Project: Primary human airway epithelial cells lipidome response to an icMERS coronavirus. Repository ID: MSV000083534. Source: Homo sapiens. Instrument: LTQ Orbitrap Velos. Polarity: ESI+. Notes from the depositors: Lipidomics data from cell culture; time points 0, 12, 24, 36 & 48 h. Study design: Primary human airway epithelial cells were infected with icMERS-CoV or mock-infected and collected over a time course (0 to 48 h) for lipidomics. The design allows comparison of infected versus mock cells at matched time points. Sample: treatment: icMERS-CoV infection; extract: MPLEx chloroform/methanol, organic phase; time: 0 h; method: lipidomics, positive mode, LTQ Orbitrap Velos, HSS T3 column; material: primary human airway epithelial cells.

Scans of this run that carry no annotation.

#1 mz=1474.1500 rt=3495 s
748.5995;1000
630.6224;810
771.6480;576
631.6241;449
629.5991;416
770.5872;356
772.6220;322
747.6251;201
703.6338;148
604.6351;129
705.6592;107
702.7252;91
746.7415;85
365.3409;73
605.6505;70
704.7144;65
745.9730;65
749.5746;64
603.7460;55
727.6260;50
364.3886;47
728.3633;46
729.6184;42
390.4281;39
587.6614;39
607.7703;37
366.3975;36
726.6586;34
970.9117;33
969.0413;29
342.3733;29
730.6333;29
606.7871;28
742.6263;27
993.8279;27
340.3231;25

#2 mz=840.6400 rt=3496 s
184.0382;1000
655.6226;521
184.9843;251
185.9823;97
822.8254;22
793.6210;17
656.7692;17
742.7671;15
781.7526;15
551.5299;12
548.2731;12
575.5925;11
753.7223;11

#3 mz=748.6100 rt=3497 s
184.0271;1000
705.5562;621
185.0345;275
186.0340;104
607.6506;80
625.6328;39
386.3527;32
483.4399;26
706.6610;22
748.6136;16
465.3145;11

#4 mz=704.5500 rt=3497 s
340.2922;1000
341.2950;688
339.2887;633
314.2766;603
184.0728;446
313.2732;434
315.2793;374
365.2642;121
366.2675;102
95.0854;90
364.2605;83
391.2802;75
392.2852;73
267.2872;64
266.2831;61
109.1009;46
97.1013;42
293.3027;40
185.0762;39
390.2753;37
268.2879;37
121.1014;33
258.2505;27
110.1044;25
257.2437;24
265.2493;24
96.0885;23
240.2383;22
248.2455;22
137.1323;21
523.2648;19
499.3210;18
121.1185;18
259.0086;18
237.9765;18
539.5483;18

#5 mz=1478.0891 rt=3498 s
752.5740;1000
726.5808;663
974.9268;304
390.2741;273
364.2246;187
363.2753;146
611.6689;95
585.6188;75
746.7012;64
734.7124;41
708.7113;26
732.7198;23
389.3663;21
745.7307;18
390.8984;15
392.2186;15
776.6345;13
1002.9319;12
592.6735;11
929.7539;10
604.6232;10

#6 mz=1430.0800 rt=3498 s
727.6024;1000
703.6317;659
728.6100;631
726.6158;628
364.2870;550
702.5937;381
704.6027;323
365.2902;233
925.8779;190
926.8925;183
950.8657;149
752.7075;134
586.6519;126
363.3496;124
587.6454;113
391.2495;112
390.3345;107
753.7748;104
562.6440;98
949.8767;93
976.9796;90
339.3697;89
561.6029;84
366.3882;68
563.6005;68
709.9423;68
924.9324;67
585.6871;58
487.3244;56
340.3027;41
677.8910;39
975.9973;35
392.4408;33
974.8667;32
754.8306;32
313.3089;28

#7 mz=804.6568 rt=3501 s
619.6000;1000
663.7241;646
786.8268;405
184.0394;385
605.5835;244
746.6615;216
761.6478;198
745.7052;159
185.0925;114
787.5742;95
769.7476;70
526.6005;57
770.6426;54
620.2147;48
744.6520;46
186.0908;46
360.3110;43
748.4399;42
702.7903;37
483.4637;36
454.3436;35
751.8643;34
705.4601;34
414.2835;32
453.5270;31
716.2870;31
606.5376;30
575.4124;30
739.7288;29
532.6954;27
641.6193;26
588.5321;25
529.4736;24
783.2653;24
732.8466;23
472.3704;22

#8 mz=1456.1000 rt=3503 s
753.6508;1000
754.6888;542
752.6658;516
703.6199;470
390.2914;420
391.3475;256
702.6058;236
704.7355;185
364.2844;180
952.0094;132
975.9241;122
976.9481;116
612.6892;110
952.9973;98
363.3512;95
365.2847;81
611.7422;78
752.0284;71
613.5590;57
392.4610;57
339.3272;41
974.8788;35
562.6768;34
561.5842;29
563.6476;28
951.0992;28
755.7031;27
1003.0206;21
340.2928;20
486.4070;19
1001.9594;18
724.6872;18
736.7450;16
953.8151;15
735.7842;15
487.3681;13

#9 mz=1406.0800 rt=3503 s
703.5995;1000
702.5813;689
704.5922;564
364.2350;349
926.8945;301
925.8943;253
365.3160;249
339.3176;145
562.5497;129
561.6462;115
924.8530;101
563.5730;94
340.3529;81
390.2956;62
685.6146;58
366.2880;49
701.4542;46
686.7041;46
391.4022;45
341.3180;31
953.0609;22
952.0085;22
684.5974;22
462.3886;20
705.3458;11
838.7562;11
392.3264;11

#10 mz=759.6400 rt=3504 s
184.0759;1000
618.6265;343
741.7092;161
617.6752;28

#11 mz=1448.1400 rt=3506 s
604.5776;1000
745.6000;712
746.5820;707
603.6605;673
605.6547;527
744.6604;424
703.6562;325
364.3806;134
967.8173;127
968.9156;112
704.6206;108
702.5107;78
743.7939;55
365.3482;53
747.4840;43
504.4782;37
1387.3542;28
339.3169;27
561.6848;23
1307.1827;23
342.3718;23
629.5745;20
715.7744;18
770.7888;17
1120.7635;16
313.2499;16
685.6429;15
678.6282;14
771.6439;14
1187.1055;14
840.7214;13
314.3507;13
684.6948;12
772.3500;12
994.0114;11
728.7805;11

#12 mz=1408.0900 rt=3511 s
704.6382;1000
703.6438;817
705.6323;793
365.2983;387
563.6070;327
702.6461;316
364.3026;304
564.7031;271
706.5991;264
927.9204;264
926.8872;229
928.9717;189
366.2201;174
340.3071;133
339.2893;131
562.6888;130
341.3813;98
565.6927;92
925.9429;91
367.3531;79
685.6242;59
1408.1045;40
463.3399;38
707.5751;36
390.4038;29
561.6802;29
464.3882;27
391.3148;26
686.7029;26
953.8807;25
687.5153;23
688.5159;21
392.3921;21
1267.2068;17
684.6677;17
1354.3182;15

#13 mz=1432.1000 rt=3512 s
729.6083;1000
728.5901;786
730.6931;774
703.6554;735
952.8779;533
951.8907;501
390.2953;495
702.5787;482
704.6144;443
391.2586;389
364.2921;346
339.3128;233
365.3272;199
588.7101;186
340.3640;183
562.7045;143
950.9392;136
561.5707;112
589.7128;105
587.7626;101
1291.0732;89
563.7097;62
731.8445;48
463.3380;48
685.6584;35
711.7396;31
392.3893;28
712.7003;28
979.0504;27
462.4192;27
544.5486;26
710.7667;23
1291.9631;22
341.3866;20
980.2380;19
686.7884;18

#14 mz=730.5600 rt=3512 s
391.3047;1000
390.2875;661
392.2782;539
712.6208;295
340.3065;203
339.2886;144
711.6292;144
341.3340;126
589.6216;28
184.1023;16
393.2029;14

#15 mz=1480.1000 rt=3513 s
752.6491;1000
728.6452;786
390.2432;694
1000.9482;219
977.0259;209
778.7386;167
611.6002;146
752.0397;146
587.5780;131
363.4166;97
734.7583;74
339.2846;69
702.6753;55
720.8021;53
760.7841;49
727.4406;48
364.4081;41
753.6180;38
1339.2880;32
710.7173;30
746.7946;26
486.4070;25
778.1007;24
759.8909;23
976.2174;22
391.3311;21
754.6433;19
762.6946;17
776.6027;14
637.7788;14
747.7919;14
903.8839;14
388.3928;13
974.9597;13
569.7858;13
735.6672;13

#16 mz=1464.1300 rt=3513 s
762.7325;1000
760.5890;144
618.6425;140
746.6808;115
761.7288;83
702.8181;73
718.7566;60
744.8496;54
619.6714;52
704.6284;48
562.6829;44
984.1440;42
703.6842;41
1428.1409;38
617.8600;33
720.8359;30
759.6801;30
735.5200;28
901.6184;25
364.3915;24
563.6734;24
747.7318;23
984.9528;23
561.6409;20
462.5041;18
702.1074;16
906.5648;13
840.5614;13
620.5190;13
339.4073;13
816.7501;13
924.9525;12
1420.0752;11
546.4971;11

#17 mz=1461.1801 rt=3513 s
617.5976;1000
618.6320;867
759.5981;711
758.6000;620
703.6553;185
702.6796;180
981.9545;172
364.2888;76
980.8093;48
591.7220;32
562.7952;32
339.3849;30
340.2995;30
729.8287;24
619.7949;23
592.4412;22
593.3369;18
1122.8988;17
1007.9943;16
733.6626;15
1177.0394;15
757.5792;15
760.4618;13
537.4625;12
1320.1167;12
1207.0660;12
1444.1132;11
1443.3875;10
620.6814;10

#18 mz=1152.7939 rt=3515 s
666.6683;1000
1134.9572;516
990.5203;484
828.6997;324
648.8014;247
664.6170;136
792.6176;128
991.2786;120
1107.8298;98
692.5380;89
914.7692;84
498.4723;78
1088.0225;77
768.4489;56
681.7263;45
282.3309;44
646.7802;39

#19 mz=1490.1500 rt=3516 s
788.6567;1000
762.5634;541
746.4617;283
744.7556;140
1011.0728;108
772.7733;95
718.7849;84
760.8282;61
631.6995;58
786.9623;55
603.7792;55
770.8374;54
720.7828;49
763.3566;40
731.1538;40
769.9251;34
702.7203;32
758.7555;30
1430.4838;30
1219.4148;28
577.7170;28
364.3504;27
1472.8573;26
719.6480;25
744.1396;25
1471.4341;22
620.6888;22
747.0653;20
1133.7898;20
1462.8358;19
617.6459;19
1349.7196;19
784.8793;17
912.7252;16
363.2141;16
1022.8024;14

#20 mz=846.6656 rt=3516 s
661.6699;1000
788.7422;558
659.7662;124
660.6075;118
184.0595;83
705.6345;72
829.7080;46
828.7839;46
786.6682;45
564.3936;37
787.6721;32
811.7527;29
260.1788;23
662.3227;23
804.1556;18
789.5947;18
556.4713;14
734.8123;13
664.7255;13
338.0686;13
614.8148;12
761.7393;12
534.1451;11
754.3140;11
625.5632;11
679.7332;11

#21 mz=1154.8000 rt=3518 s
1136.8417;1000
992.8737;660
667.8042;568
666.8459;530
830.8604;391
668.9174;331
310.3043;241
1097.0352;218
993.8738;212
550.4438;201
1018.7659;191
828.6886;185
917.1082;168
650.6871;148
962.0920;146
499.2062;122
526.3397;119
785.9984;114
811.6293;112
584.6533;103
644.5461;98
813.0280;98
786.7874;97
568.1982;75
721.6133;73
824.6129;63
816.6333;59
1023.3016;46

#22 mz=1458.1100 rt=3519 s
729.6238;1000
728.6239;654
730.6173;548
390.2867;407
978.9332;300
977.8773;234
391.2660;220
588.6105;155
339.2792;119
587.5747;113
340.3665;74
392.2798;72
589.7109;71
976.9039;62
712.6548;39
711.6229;36
462.3410;24
710.6830;23
727.1636;20
341.3225;18
463.4086;17
756.5889;16
570.7590;16
1317.2360;13
704.6100;13
464.3975;12
703.7585;11

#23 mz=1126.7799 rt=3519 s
640.7157;1000
1109.2454;411
498.3989;400
1108.5518;393
802.7201;353
622.8719;179
965.0059;174
813.0764;125
513.4493;115
421.4553;108
844.8981;94
1067.2422;84
538.4403;81
983.0593;72
784.8179;64
370.4088;44

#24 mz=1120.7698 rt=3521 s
337.3681;1000
1102.9221;939
937.8210;691
1063.0605;431
957.9816;426
633.7594;416
987.1310;352
461.3494;334
1028.0377;331
522.4603;287
751.6346;256
860.5914;233
984.8706;221
634.4689;221
632.7252;211
744.9546;203
1105.7729;178
690.7442;171
1063.7314;162
1037.7173;157
902.9949;126
1000.7104;113
999.7213;111
616.6844;106
615.8357;100
614.7596;98

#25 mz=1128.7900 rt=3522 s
966.3370;1000
1111.0593;431
642.7659;422
787.5454;416
499.4660;364
768.8944;347
498.7485;337
804.6918;298
854.5560;274
382.9286;236
758.7284;224
802.9609;220
888.7800;218
812.8743;213
1096.9489;209
872.5067;199
1007.8923;197
500.2433;195
482.2081;178
927.7850;174
1069.9718;155
786.8593;137
964.2080;131
1069.2792;123
850.7526;119
1052.9364;117
739.0413;115
845.6548;104
452.3510;89
533.4763;73
967.1409;71
759.7916;65
318.2794;58
522.5581;58
1082.8851;45

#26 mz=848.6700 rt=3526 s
789.6621;1000
790.7412;708
830.7847;626
788.6379;319
665.5240;309
831.7075;225
663.6461;197
184.1191;138
566.2853;108
775.5125;101
813.8190;88
763.9154;69
605.6425;68
635.3986;64
246.0975;55
781.8007;54
702.8491;54
289.2587;53
324.3974;52
666.3262;52
671.5212;50
633.4529;48
525.4475;46
581.7545;43
746.5720;42
707.6416;42
288.3466;41
262.2673;40
686.6805;40
761.6527;40
793.5199;39
818.8344;39
772.6755;38
603.7354;37
629.6216;36
664.6545;35

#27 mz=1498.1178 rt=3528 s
629.6292;1000
770.7186;806
728.6279;329
655.6238;263
796.7310;209
1018.8961;167
390.3860;120
702.6780;49
339.4051;44
771.6438;30
587.6812;29
630.4719;24
727.7982;22
729.3915;17
795.9771;13

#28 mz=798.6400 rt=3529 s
657.6530;1000
184.0525;555
656.7289;122
655.6463;71
658.5176;25
184.7958;23
508.5171;11

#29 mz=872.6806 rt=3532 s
687.7379;1000
814.7222;877
854.7760;415
184.0572;231
812.5956;167
813.5708;146
590.4443;130
855.7233;82
588.3230;69
774.5394;61
689.6438;57
556.5001;55
686.8756;55
788.1919;47
464.3495;47
685.7330;44
688.7876;41
753.8916;40
532.3303;39
731.7654;36
761.5385;36
520.4232;36
666.3643;34
831.8793;29
613.6714;26
262.1787;26
606.4950;26
856.8448;26
810.9650;25
770.5232;25
627.7544;25
725.8365;24
564.6992;23
517.3109;23
608.5237;20
643.6000;19

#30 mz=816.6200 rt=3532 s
631.6154;1000
184.0197;445
185.0310;120
186.0352;43
632.3839;32
798.6667;14
552.5561;14

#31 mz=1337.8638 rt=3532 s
772.7783;1000
1320.0416;626
788.7002;359
566.5841;274
1255.1718;257
630.7963;209
1319.3944;178
798.8458;169
1324.9143;132
1321.2823;118
1116.8232;107
1135.0283;83
1237.9242;80
1181.9490;79
581.6965;78
647.7001;67
1025.5453;60
643.7495;59
884.5946;56
1103.4369;46
784.8221;44
1206.2506;43

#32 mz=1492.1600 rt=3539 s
184.0728;1000
124.9994;105
1262.9988;103
1269.8094;93
1332.7645;89
656.4745;79
1117.5574;73
683.2318;72
858.3450;72
117.8880;69
661.0665;67
867.0112;65
1428.4476;64
191.9364;62
215.2462;62
169.9953;58
163.1784;56
144.9954;55
1264.0822;53
373.8238;51

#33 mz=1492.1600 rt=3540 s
702.6335;1000
788.8257;733
789.7706;618
605.6876;597
790.7564;554
364.3368;409
746.7549;333
1012.9677;263
1433.1006;132
752.6695;131
561.6427;126
740.6934;125
747.7946;105
764.8112;105
1040.9366;103
772.5337;100
703.8822;99
730.7293;90
392.2617;87
720.7321;76
728.6345;74
788.0383;67
1182.0237;66
580.6646;66
365.1663;64
761.7607;62
763.0269;61
918.6610;61
745.6727;60
1164.7560;58
1307.1514;55
1257.1613;55
929.7380;55
630.7191;53
760.7877;53
773.4491;52

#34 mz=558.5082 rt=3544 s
523.5376;1000
541.4781;923
313.3099;598
285.2721;593
540.7105;276
539.6631;127
524.4685;26
500.5731;23
499.3076;20
498.3409;19
314.0436;16
542.4033;15
371.4561;14
501.4981;13
427.6830;13
413.0571;13
549.9003;12
515.8162;12
502.3206;11
233.1965;10

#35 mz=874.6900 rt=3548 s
789.6687;1000
689.6722;885
816.7848;403
856.7454;318
815.7577;198
788.6331;148
590.2543;118
592.4400;118
814.6177;94
246.1020;91
183.9856;73
504.4657;57
733.7831;43
194.9810;39
790.6617;38
691.6958;35
857.9501;34
566.3562;31
687.8083;30
836.9491;29
564.2664;29
631.6558;29
797.1179;27
839.0161;27
582.7922;26
839.7556;26
787.6177;26
562.2471;25
767.9553;25
748.0560;25
832.0491;25
442.3774;21
828.7830;21
821.4771;20
690.7115;20
823.6398;20

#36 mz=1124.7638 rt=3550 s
638.7248;1000
1106.9144;551
538.5427;172
962.9977;172
800.7793;120
626.6853;91
935.9318;86
1107.9933;72
1036.8690;68
264.2767;47
768.9260;47
514.2731;46
542.4463;44
506.5409;42
522.3341;41
1065.0289;41
421.4085;40
595.1295;36
415.0229;35
481.1196;30
338.1989;27
370.4292;23
299.9497;20

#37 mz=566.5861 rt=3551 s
548.6583;1000
549.6621;266
310.3294;105
296.3527;74
300.3352;66
510.4313;53
284.2881;39

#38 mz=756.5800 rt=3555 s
366.3076;1000
367.3108;662
365.3043;625
184.0729;482
391.2786;170
390.2767;113
392.2820;102
292.2998;53
293.3015;49
95.0857;36
146.9816;36
738.5670;32
109.1013;29
294.3074;24
97.1012;24
123.1168;22
573.4797;22
121.1005;22
135.1166;18
310.3117;18
697.5240;17
291.2659;16
139.1167;15
747.2403;14
106.8906;14
531.2151;13
740.6228;13
311.3086;13
292.1176;12
299.0583;12
260.2801;11
291.8161;11
360.8861;11
266.8385;11
178.1689;11
352.1892;10

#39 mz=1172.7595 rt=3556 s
1010.8412;1000
1011.8333;385

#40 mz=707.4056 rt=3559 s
351.3392;1000
690.4407;499
321.9938;303
333.3378;238
184.0274;146
689.7996;119
609.5417;93
688.8348;76
565.5984;57
587.5962;50
467.3072;25
566.6168;17
365.3860;16
366.2749;13
564.7576;13
237.2278;13
352.3278;12
334.2923;11
441.3195;11
371.0717;11
185.0275;11
